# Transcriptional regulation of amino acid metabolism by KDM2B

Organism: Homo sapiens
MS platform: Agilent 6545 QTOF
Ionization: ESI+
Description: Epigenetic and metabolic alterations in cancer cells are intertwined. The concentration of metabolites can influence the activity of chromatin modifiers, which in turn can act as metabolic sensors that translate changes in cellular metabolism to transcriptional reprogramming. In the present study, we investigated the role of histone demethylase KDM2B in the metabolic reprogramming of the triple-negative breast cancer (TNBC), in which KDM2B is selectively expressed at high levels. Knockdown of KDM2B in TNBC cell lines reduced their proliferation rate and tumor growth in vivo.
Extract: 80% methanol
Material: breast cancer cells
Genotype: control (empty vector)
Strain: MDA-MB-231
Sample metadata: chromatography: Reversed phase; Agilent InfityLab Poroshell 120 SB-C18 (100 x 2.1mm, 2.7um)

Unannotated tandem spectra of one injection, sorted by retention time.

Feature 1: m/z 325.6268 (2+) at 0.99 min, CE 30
[74.0608]=43 [98.0606]=26 [173.0723]=16 [176.0912]=49 [179.5880]=27 [180.0875]=15 [186.0795]=29 [195.0857]=16 [206.0789]=17 [215.0843]=24 [263.1458]=100 [303.1267]=31 [333.1503]=19 [371.1506]=55

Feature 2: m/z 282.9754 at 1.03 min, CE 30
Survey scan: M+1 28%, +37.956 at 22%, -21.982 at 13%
[168.1478]=47 [169.1515]=3 [214.1416]=100 [215.1407]=29 [216.1375]=6

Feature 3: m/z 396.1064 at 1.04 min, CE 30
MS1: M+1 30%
[80.9482]=6 [82.9455]=4 [90.9776]=6 [168.1483]=13 [191.0781]=5 [214.1388]=100 [215.1408]=9 [268.9612]=9

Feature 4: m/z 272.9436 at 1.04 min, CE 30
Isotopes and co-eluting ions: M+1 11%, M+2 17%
[90.9776]=100 [204.9579]=3

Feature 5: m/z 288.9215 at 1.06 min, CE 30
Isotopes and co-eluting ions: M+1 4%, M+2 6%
[90.9776]=100 [220.9358]=12

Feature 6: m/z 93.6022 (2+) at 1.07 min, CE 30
[56.0506]=3 [57.0582]=56 [58.0659]=21 [70.0661]=12 [71.0737]=100 [71.5752]=10 [72.0816]=30 [84.0811]=16 [85.0889]=13 [112.1127]=32

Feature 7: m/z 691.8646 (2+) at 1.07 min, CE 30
[158.9633]=34 [226.9523]=100 [272.9457]=21 [294.9382]=4 [340.9316]=6 [362.9282]=15 [408.9182]=12 [430.9117]=6

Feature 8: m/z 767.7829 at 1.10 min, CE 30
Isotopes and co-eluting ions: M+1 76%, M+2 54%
[90.9775]=46 [96.9221]=14 [158.9652]=16 [254.8992]=22 [300.8932]=23 [312.8570]=72 [314.8551]=17 [322.8856]=100 [368.8831]=25 [380.8458]=21 [390.8717]=15 [448.8371]=19 [528.7546]=17 [550.7390]=48

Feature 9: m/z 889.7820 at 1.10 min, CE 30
[80.9489]=100 [82.9455]=36 [90.9776]=71 [96.9221]=80 [98.9199]=28 [112.8960]=58 [216.9231]=27 [226.9525]=20 [524.7171]=22 [526.7064]=24 [534.7438]=28 [536.7272]=25 [594.6984]=29 [612.7408]=26

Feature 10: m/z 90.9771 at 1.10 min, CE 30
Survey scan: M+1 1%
[61.2600]=48 [65.8848]=57 [67.5436]=54 [71.2354]=100 [74.4857]=50 [90.9776]=65

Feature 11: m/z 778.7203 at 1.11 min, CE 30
[80.9489]=100 [82.9455]=37 [96.9221]=63 [98.9199]=27 [112.8961]=29 [302.8277]=31 [304.8272]=25 [360.7864]=14 [362.7850]=20 [478.7012]=16 [528.7581]=26 [530.7454]=16 [590.7531]=15 [612.7390]=19

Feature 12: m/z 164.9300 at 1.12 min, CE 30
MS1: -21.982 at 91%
[62.9827]=9 [164.9298]=100

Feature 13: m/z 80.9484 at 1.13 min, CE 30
[52.5862]=1 [58.5625]=1 [59.8316]=1 [72.9478]=1 [79.2365]=1 [80.9489]=100

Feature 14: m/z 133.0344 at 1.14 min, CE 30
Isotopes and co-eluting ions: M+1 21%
[62.5483]=72 [72.8333]=100 [86.9934]=89 [88.6528]=72 [94.4779]=75 [98.6332]=68 [117.2757]=86

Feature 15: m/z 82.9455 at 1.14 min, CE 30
[61.4620]=1 [71.5242]=1 [73.8755]=1 [82.9455]=100

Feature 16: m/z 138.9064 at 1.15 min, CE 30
[70.7509]=5 [80.9489]=100 [95.1610]=3 [97.7336]=4

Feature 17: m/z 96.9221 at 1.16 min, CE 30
[60.4888]=5 [66.2720]=5 [71.3478]=10 [71.8726]=5 [77.4950]=4 [92.2349]=5 [96.9221]=100

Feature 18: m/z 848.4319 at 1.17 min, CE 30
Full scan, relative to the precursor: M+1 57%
[80.9482]=100 [82.9455]=26 [96.9222]=99 [98.9200]=32 [112.8961]=75 [114.8938]=29 [191.0406]=31 [254.8221]=25 [256.8203]=28 [302.8286]=17 [304.8275]=15 [360.7870]=16 [372.7354]=17 [480.7022]=20

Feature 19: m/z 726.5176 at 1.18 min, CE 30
[80.9482]=100 [82.9455]=38 [96.9222]=92 [98.9199]=31 [112.8961]=55 [114.8938]=27 [191.0403]=47 [198.8610]=22 [254.8222]=19 [256.8205]=44 [258.8190]=31 [302.8281]=25 [304.8274]=20 [318.8033]=27

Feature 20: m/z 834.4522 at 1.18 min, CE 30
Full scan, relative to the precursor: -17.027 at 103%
[80.9482]=100 [82.9455]=33 [96.9222]=100 [98.9199]=38 [112.8962]=71 [114.8939]=33 [191.0404]=46 [270.7993]=10 [271.9647]=26 [272.7970]=10 [288.7682]=11 [302.8285]=16 [304.8274]=12 [504.7325]=10

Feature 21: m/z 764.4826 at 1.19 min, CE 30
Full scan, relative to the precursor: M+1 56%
[80.9482]=94 [82.9455]=34 [96.9222]=100 [98.9199]=35 [112.8961]=67 [114.8938]=28 [191.0404]=31 [256.8207]=19 [270.7988]=19 [302.8284]=37 [304.8274]=18 [318.8036]=33 [320.7994]=19 [378.7612]=18

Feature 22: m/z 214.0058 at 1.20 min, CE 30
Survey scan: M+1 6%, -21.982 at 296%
[80.9488]=2 [96.9221]=18 [98.9199]=10 [124.9373]=4 [142.9485]=1 [159.9967]=1 [195.9955]=2 [214.0053]=100

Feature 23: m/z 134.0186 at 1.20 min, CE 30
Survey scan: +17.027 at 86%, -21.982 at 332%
[66.0657]=11 [72.0816]=15 [74.0246]=100 [79.0109]=11 [88.0401]=46

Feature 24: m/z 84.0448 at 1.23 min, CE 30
[56.0506]=34 [57.0344]=1 [84.0453]=100

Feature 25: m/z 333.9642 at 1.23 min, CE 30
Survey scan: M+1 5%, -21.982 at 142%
[142.9485]=5 [164.9298]=64 [214.0052]=100 [215.0092]=4 [315.9555]=5 [333.9649]=6

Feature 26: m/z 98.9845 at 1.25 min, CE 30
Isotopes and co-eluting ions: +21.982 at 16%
[80.9745]=3 [98.9844]=100

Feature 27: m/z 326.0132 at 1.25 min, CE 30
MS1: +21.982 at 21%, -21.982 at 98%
[86.0969]=4 [98.9845]=5 [104.1077]=5 [142.9485]=7 [146.9823]=42 [164.0295]=6 [168.9640]=5 [180.9041]=4 [206.0565]=100 [228.0365]=3

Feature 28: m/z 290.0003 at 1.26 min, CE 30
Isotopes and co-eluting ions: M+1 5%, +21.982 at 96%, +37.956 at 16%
[62.9827]=5 [124.9374]=5 [142.9485]=70 [169.9850]=13 [174.0133]=11 [174.9970]=6 [191.0404]=9 [192.0235]=100 [193.0272]=3

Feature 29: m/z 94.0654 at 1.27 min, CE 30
[55.0609]=6 [67.0551]=10 [91.0551]=6 [94.0655]=100

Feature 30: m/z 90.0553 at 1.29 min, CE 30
[61.0292]=4 [70.0656]=5 [72.0817]=100 [90.0555]=76
